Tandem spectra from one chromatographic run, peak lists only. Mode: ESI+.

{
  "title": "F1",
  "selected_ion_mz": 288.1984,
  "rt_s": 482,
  "ms2": [[129.0379,14],[146.0530,34],[158.0695,11],[159.0569,12],[175.0572,69],[176.0630,19],[184.0630,13],[186.0532,37],[188.0662,11],[189.0836,20],[200.0619,15],[202.0734,10],[204.0992,15],[286.1801,100]]
}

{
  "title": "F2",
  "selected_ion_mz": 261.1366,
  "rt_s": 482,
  "ms2": [[115.0503,14],[131.0661,10],[146.0530,38],[147.0639,12],[158.0535,24],[159.0569,33],[161.0407,10],[174.0501,16],[175.0579,100],[176.0658,23],[186.0836,22],[188.0627,37],[189.0693,21],[203.0805,17]]
}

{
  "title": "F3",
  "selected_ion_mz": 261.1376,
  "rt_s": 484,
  "ms2": [[133.0440,18],[146.0530,13],[147.0586,29],[148.0706,13],[159.0598,19],[175.0561,100],[176.0655,14],[188.0665,34],[204.0992,16],[231.1199,17],[259.1491,10]]
}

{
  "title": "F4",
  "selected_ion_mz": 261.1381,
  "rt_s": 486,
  "ms2": [[101.8518,15],[146.0530,18],[147.0604,44],[160.0634,13],[172.0628,14],[175.0562,100],[176.0658,33],[188.0714,13],[190.0786,23],[202.0825,49],[259.1419,27]]
}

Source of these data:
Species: Pseudomonas aeruginosa
Mass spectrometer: microTOF LC
Extract: ethyl acetate/methanol
Strain: PA14
Genotype: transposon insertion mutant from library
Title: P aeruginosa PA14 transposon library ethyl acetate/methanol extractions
